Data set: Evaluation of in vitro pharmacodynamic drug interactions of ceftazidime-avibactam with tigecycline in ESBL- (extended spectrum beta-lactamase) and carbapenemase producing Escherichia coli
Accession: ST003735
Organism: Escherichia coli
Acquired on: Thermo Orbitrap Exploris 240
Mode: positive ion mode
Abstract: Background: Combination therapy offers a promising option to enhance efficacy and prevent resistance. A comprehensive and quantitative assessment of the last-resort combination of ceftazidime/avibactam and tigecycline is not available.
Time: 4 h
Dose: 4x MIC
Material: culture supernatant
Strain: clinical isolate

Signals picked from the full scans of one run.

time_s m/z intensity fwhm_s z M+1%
492 387.2711 7.6e5 3 - -
494 174.0136 5.2e6 4 1 6
494 162.9976 2.6e6 4 - -
494 252.9670 1.4e6 4 - -
494 242.0010 8.0e5 4 - -
494 265.1156 6.2e5 5 - -
495 309.9883 2.5e6 4 1 8
495 614.8176 2.3e6 8 1 11
495 682.8048 1.9e6 8 - -
495 750.7920 1.3e6 7 - -
495 263.0976 9.8e5 7 1 9
495 210.0500 6.7e5 9 - -
495 377.9758 6.6e5 5 - -
496 556.8592 6.4e6 7 1 8
496 352.8973 6.2e6 9 1 6
496 692.8336 4.3e6 7 1 10
496 294.9386 3.1e6 7 1 6
496 828.8082 2.0e6 7 1 16
496 838.8369 2.0e6 6 1 13
496 296.0090 1.5e6 7 1 8
496 820.7763 6.7e5 7 - -
496 298.0247 6.6e5 7 - -
496 896.7953 6.3e5 6 - -
496 886.7666 5.7e5 7 - -
497 624.8464 5.5e6 7 1 11
497 702.8624 4.9e6 6 1 12
497 770.8496 3.2e6 6 1 15
497 760.8209 2.9e6 7 1 15
497 176.0656 1.9e6 8 1 8
497 162.0500 1.7e6 8 1 5
497 284.9099 1.0e6 9 - -
497 194.0221 6.3e5 8 - -
498 160.0343 3.8e6 9 1 6
498 312.0404 7.8e5 7 - -
498 134.0187 7.2e5 8 - -
499 684.8017 1.2e6 7 - -
499 546.8304 2.7e6 9 1 9
499 327.0901 2.5e6 6 1 12
499 395.0775 1.8e6 6 1 13
499 463.0649 1.0e6 6 1 13
499 64.0156 8.1e5 15 - -
499 531.0519 7.6e5 6 1 15
499 373.0955 7.6e5 6 1 17
500 82.9447 6.8e6 8 - -
500 410.8559 4.9e6 11 1 5
500 305.1082 3.5e6 6 1 12
500 478.8433 3.1e6 10 1 8
500 536.8017 1.7e6 6 - -
500 538.7987 1.6e6 6 - -
500 283.1262 1.4e6 6 1 11
500 604.7890 1.3e6 6 1 7
500 672.7761 9.7e5 10 - -
500 674.7731 9.0e5 10 - -
500 297.1894 7.4e5 4 - -
500 319.1714 6.3e5 5 - -
500 472.8085 6.3e5 6 - -
500 740.7634 6.1e5 8 - -
500 732.7319 5.8e5 5 - -
500 148.9351 5.8e5 13 - -
500 453.0362 5.6e5 6 - -
501 261.1443 3.3e6 6 1 14
501 400.8272 2.9e6 6 - -
501 402.8242 2.6e6 6 - -
501 342.8685 2.2e6 8 1 5
501 468.8144 1.6e6 6 - -
501 470.8115 1.5e6 6 - -
501 528.7700 1.3e6 6 - -
501 596.7571 1.0e6 5 - -
501 385.0488 9.9e5 6 - -
501 423.2688 9.7e5 5 - -
501 445.2506 9.5e5 5 1 19
501 334.8368 9.4e5 7 - -
501 526.7730 9.3e5 6 - -
501 594.7601 8.7e5 5 - -
501 404.8213 7.8e5 6 - -
501 664.7444 7.5e5 5 - -
501 457.2531 6.9e5 6 1 29
501 363.0668 6.4e5 5 - -
501 644.6869 5.6e5 6 - -
501 662.7475 5.6e5 6 - -
502 206.8938 2.9e6 7 - -
502 208.8908 1.8e6 7 - -
502 392.7954 1.7e6 6 - -
502 390.7984 1.6e6 6 - -
502 460.7827 1.4e6 6 - -
502 518.7412 1.1e6 6 - -
502 332.8397 1.0e6 6 - -
502 458.7857 1.0e6 6 - -
502 324.8079 1.0e6 6 - -
502 394.7924 8.6e5 6 - -
502 322.8108 8.4e5 6 - -
502 586.7284 7.2e5 6 - -
502 462.7797 7.1e5 6 - -
502 452.7510 6.8e5 6 - -
502 479.2350 6.7e5 5 1 33
502 576.6996 6.4e5 6 - -
502 520.7382 6.3e5 6 - -
502 516.7442 6.2e5 6 - -
502 654.7158 6.0e5 6 - -
502 448.7570 5.9e5 6 - -
503 314.7792 1.2e6 7 - -
503 450.7539 1.1e6 7 - -
503 196.8650 1.0e6 7 - -
503 256.8206 1.0e6 6 - -
503 382.7666 8.9e5 6 - -
503 440.7251 8.7e5 6 - -
503 254.8236 8.6e5 6 - -
503 316.7762 7.9e5 7 - -
503 442.7221 7.3e5 6 - -
503 312.7821 6.7e5 7 - -
503 508.7124 6.4e5 6 - -
503 434.6904 6.3e5 6 - -
503 380.7696 6.1e5 6 - -
504 70.0650 3.7e6 6 - -
504 430.6964 1.2e6 6 - -
504 432.6934 1.1e6 6 - -
504 198.8620 9.2e5 7 - -
504 490.6520 6.4e5 6 - -
504 488.6549 5.7e5 6 - -
507 230.1497 2.9e6 13 1 11
508 242.1498 7.7e5 12 1 11
509 263.0977 2.2e6 11 1 9
509 164.9203 1.5e6 11 - -
509 435.2712 7.7e5 9 1 26
509 133.0316 7.5e5 13 - -
509 247.1083 6.8e5 5 - -
510 313.1245 1.4e6 7 1 13
510 331.0849 6.6e5 7 - -
511 86.0963 6.1e6 10 - -
511 150.0582 3.7e6 12 - -
511 261.0456 8.3e5 5 - -
511 291.0925 8.3e5 6 1 11
511 297.1894 7.0e5 7 1 15
511 379.1950 2.3e6 6 1 15
511 219.0715 1.0e6 6 - -
511 320.1190 9.0e5 10 1 16
511 401.1769 7.8e5 6 1 19
511 132.0653 6.0e5 15 - -
512 298.1371 2.9e6 8 1 12
512 120.0806 1.5e6 15 - -
512 187.1076 1.0e6 7 - -
512 142.9384 7.9e5 16 - -
513 72.0806 5.1e6 14 - -
513 276.1552 3.3e6 7 1 12
513 201.1233 1.3e6 11 1 11
513 305.1081 1.1e6 6 1 18
513 400.2076 9.0e5 6 1 24
513 129.1021 6.5e5 8 - -
514 403.1756 1.1e6 7 1 16
514 173.1283 1.0e6 7 - -
514 351.1661 7.4e5 8 1 19
514 228.1705 6.4e5 36 - -
514 194.1022 6.4e5 9 - -
515 373.1481 5.7e5 7 1 16
516 291.1425 6.0e6 10 - -
516 287.1033 6.3e5 5 - -
516 364.1977 6.0e5 8 - -
517 289.0905 1.2e6 11 1 15
517 221.0031 7.8e5 7 - -
517 325.1479 6.7e5 6 - -
517 241.1157 6.0e5 6 - -
517 386.1919 5.8e5 9 - -
517 436.1799 5.7e5 10 1 24
518 458.3334 1.1e6 8 1 20
518 317.1817 7.6e5 6 1 12
518 703.3373 6.0e5 10 1 32
519 150.0582 4.6e6 10 1 6
519 317.1105 1.6e6 6 1 12
519 227.6548 6.2e5 22 - -
519 197.1283 5.9e5 11 - -
520 269.1507 7.9e5 8 - -
520 610.3186 7.0e5 13 1 27
520 213.1232 6.1e5 45 - -
522 233.1495 6.8e5 34 - -
522 277.1180 6.0e5 6 1 27
522 459.2558 1.2e6 14 1 19
523 401.2868 4.4e6 12 1 17
523 269.1680 1.6e6 9 - -
523 445.2291 8.2e5 16 1 21
523 223.1552 5.8e5 14 - -
524 270.1577 2.2e6 14 - -
524 90.0548 2.1e6 19 - -
524 296.1354 6.8e5 6 - -
525 72.0806 6.8e6 15 - -
525 237.0902 6.0e6 8 1 7
525 292.1458 9.1e5 6 - -
525 110.0704 6.9e5 11 - -
525 259.0721 6.0e5 8 - -
526 117.0738 2.3e6 17 - -
526 226.1549 7.4e5 41 - -
526 447.2445 6.1e5 7 - -
527 364.1613 2.0e6 11 1 18
527 391.2370 7.4e5 8 - -
528 332.1814 2.2e6 6 1 21
529 260.1604 3.1e6 6 1 13
529 268.1267 1.4e6 6 1 15
529 276.1373 1.1e6 11 - -
529 354.1633 1.0e6 6 - -
529 282.1422 9.0e5 7 - -
529 346.1969 7.8e5 8 1 25
529 246.1445 7.7e5 17 - -
530 366.1631 2.8e6 5 1 20
530 86.0599 1.1e6 7 - -
530 424.2076 8.5e5 6 - -
531 166.0861 6.7e6 35 1 11
531 269.1106 1.7e6 6 1 15
531 145.0970 9.5e5 6 - -
531 216.1341 9.4e5 8 - -
531 431.2498 7.7e5 12 - -
532 72.0806 5.3e6 7 1 7
532 393.1801 2.7e6 11 1 17
532 415.1619 2.0e6 11 1 17
532 197.0895 1.7e6 7 - -
532 285.1667 1.3e6 7 1 15
532 133.0316 1.0e6 27 - -
533 414.1980 5.2e6 8 1 23
533 275.2075 3.3e6 32 1 14
533 192.0865 8.1e5 10 - -
534 182.0810 1.1e6 32 - -
534 410.1917 8.4e5 12 1 26
534 245.1375 7.3e5 6 - -
534 558.2874 7.0e5 9 - -
534 253.1181 5.2e6 6 1 17
534 227.1000 5.0e6 6 1 10
534 159.1126 2.0e6 6 1 8
534 339.1661 1.4e6 16 - -
535 317.1816 1.1e6 10 - -
535 272.1602 1.0e6 10 - -
535 261.1355 8.2e5 4 - -
535 426.2454 6.1e5 13 - -
536 337.1479 2.5e6 15 - -
536 511.2369 1.4e6 6 - -
536 332.3309 1.4e6 112 - -
536 281.1129 1.2e6 8 - -
536 289.1867 1.0e6 14 - -
536 299.1001 8.2e5 5 - -
536 490.2584 7.4e5 13 - -
536 541.3449 6.9e5 8 1 30
536 359.2501 6.5e5 13 - -
536 94.0619 6.5e5 7 - -
537 251.1407 3.5e6 11 1 13
537 559.3806 3.2e6 8 1 31
537 488.2861 2.9e6 16 - -
537 122.0765 2.6e6 13 - -
537 332.1812 2.0e6 6 - -
537 354.1632 1.4e6 6 - -
537 176.0916 1.2e6 6 - -
537 261.1351 7.0e5 9 - -
537 305.1082 6.9e5 12 - -
537 359.2792 6.3e5 7 - -
537 592.3183 6.2e5 4 - -
538 465.2063 1.1e6 10 - -
538 370.1580 6.7e5 10 - -
539 74.0599 4.1e6 5 - -
539 122.0988 4.1e6 4 - -
539 373.2805 1.4e6 25 - -
539 250.1444 1.2e6 6 - -
540 122.0622 4.9e6 5 - -
540 122.0887 2.1e6 5 - -
540 122.0741 1.9e6 11 - -
540 228.4164 1.4e6 6 - -
540 348.1761 1.3e6 12 - -
540 382.2502 1.1e6 9 - -
540 296.0662 1.1e6 5 - -
540 261.0901 8.4e5 8 - -
540 105.0676 6.3e5 11 - -
540 144.0630 6.2e5 13 - -
541 519.2287 1.4e6 5 - -
541 262.1413 5.8e5 11 - -
542 123.0779 5.3e6 12 - -
542 104.0719 3.8e6 4 - -
542 489.2896 8.5e5 16 - -
543 381.2469 6.9e6 10 - -
543 489.2548 4.8e6 7 - -
543 521.2812 3.6e6 5 1 32
543 334.1395 2.4e6 6 - -
543 443.2243 1.7e6 9 1 26
543 543.2628 1.3e6 5 - -
543 148.0602 1.1e6 11 - -
543 360.2619 9.9e5 14 - -
543 228.4189 9.7e5 7 - -
543 291.0972 9.0e5 7 - -
543 673.4231 7.0e5 9 - -
543 717.5218 6.8e5 12 - -
543 436.2399 6.3e5 7 - -
544 362.1919 6.5e6 19 - -
544 70.0650 4.2e6 4 - -
544 386.1918 2.4e6 5 - -
544 87.0439 1.8e6 9 - -
544 336.1914 1.7e6 8 - -
544 575.3025 1.6e6 7 1 30
544 193.1313 9.5e5 8 - -
544 342.2018 6.7e5 7 - -
544 539.2815 6.5e5 17 - -
544 98.0599 6.4e5 16 - -
545 132.1017 6.1e6 9 - -
545 122.0853 4.0e6 11 - -
545 442.2292 1.2e6 8 - -
545 164.0293 8.0e5 10 - -
546 384.1741 1.6e6 24 1 24
546 249.1252 7.3e5 6 - -
546 122.1183 5.8e5 7 - -
546 421.2554 1.4e6 9 - -
546 556.2716 1.1e6 7 - -
546 531.2764 1.1e6 7 - -
546 84.0442 9.9e5 10 - -
546 263.1387 8.5e5 114 - -
546 381.1742 8.1e5 10 - -
546 199.1074 5.9e5 7 - -
546 83.0602 5.7e5 8 - -
547 414.1980 2.3e6 9 1 20
547 308.1238 2.2e6 9 - -
547 244.1290 1.9e6 13 - -
547 505.2320 1.3e6 10 - -
547 363.1952 1.2e6 18 - -
547 218.1151 1.1e6 6 - -
547 596.3030 9.8e5 13 - -
547 712.3607 7.0e5 10 - -
547 393.1797 6.2e5 4 - -
548 301.1503 2.4e6 9 1 16
548 283.1397 1.8e6 9 1 19
548 473.2349 1.5e6 8 1 28
548 184.0715 8.3e5 7 - -
548 176.1028 8.2e5 13 - -
548 70.0638 7.6e5 9 - -
549 132.0653 4.8e6 4 - -
549 217.1291 2.3e6 11 - -
549 287.1033 1.1e6 17 - -
549 409.1714 7.4e5 7 - -
549 189.0868 6.6e5 14 - -
549 738.3771 5.7e5 9 1 40
550 424.2076 2.5e6 6 1 16
550 159.0763 6.5e5 10 - -
551 134.0810 1.8e6 18 - -
551 359.1922 1.4e6 12 - -
552 70.0650 5.5e6 9 - -
552 521.2811 3.8e6 5 1 26
552 368.2289 2.3e6 12 1 19
552 332.1813 1.9e6 7 1 19
552 306.1656 1.0e6 11 - -
552 262.1415 8.6e5 6 - -
552 428.2137 5.9e5 12 - -
553 150.0581 4.1e6 14 - -
553 86.0599 1.2e6 20 - -
553 148.0603 1.0e6 7 - -
553 543.2633 8.5e5 5 - -
553 367.1585 7.4e5 14 - -
553 622.3285 7.3e5 5 1 34
553 237.0901 6.1e5 7 - -
553 148.0774 5.8e5 26 - -
553 582.2790 5.6e5 6 1 26
554 345.1766 2.1e6 16 - -
555 70.0650 5.1e6 4 - -
555 357.1766 4.7e6 13 1 17
555 475.2394 3.3e6 11 1 21
555 589.3660 2.6e6 13 1 34
555 322.1428 2.5e6 13 1 17
555 271.1512 7.4e5 7 - -
555 474.2555 6.7e5 6 - -
556 349.1503 1.7e6 8 1 13
556 284.1321 7.2e5 7 - -
557 74.0599 6.7e6 12 - -
557 502.3343 4.7e6 10 1 24
557 334.1395 1.8e6 8 - -
557 345.1879 1.1e6 8 - -
557 455.2245 8.2e5 8 1 18
558 182.0922 2.9e6 5 - -
558 403.1756 2.5e6 7 1 17
558 239.1025 2.5e6 8 1 12
558 146.0810 1.1e6 21 - -
558 487.2507 1.1e6 12 - -
558 287.1170 5.9e5 11 - -
559 398.2395 6.3e5 16 - -
559 809.4137 6.1e5 8 1 34
560 386.1920 2.7e6 9 1 22
561 460.3125 1.0e6 24 - -
561 463.1854 6.4e5 11 - -
561 122.0846 1.2e6 5 - -
561 383.2036 1.1e6 10 - -
562 247.1287 6.1e6 6 1 10
562 388.1510 3.3e6 11 1 13
562 444.3177 2.0e6 9 1 24
562 230.1213 1.5e6 6 - -
562 183.1127 1.1e6 5 - -
562 724.3729 1.0e6 9 1 31
562 581.2954 8.6e5 8 1 41
563 182.0922 4.6e6 9 1 10
563 199.1076 1.8e6 9 - -
563 318.1657 1.6e6 17 - -
563 685.3505 7.4e5 9 1 33
565 249.0981 1.3e6 9 1 13
565 289.0905 9.4e5 9 - -
566 386.2031 1.5e6 11 1 18
566 303.1449 1.0e6 11 - -
566 188.0351 9.9e5 8 - -
566 149.0265 9.1e5 10 - -
566 74.0235 7.5e5 11 - -
566 408.1853 6.1e5 8 - -
567 86.0963 6.8e6 11 - -
567 265.1293 2.3e6 10 1 15
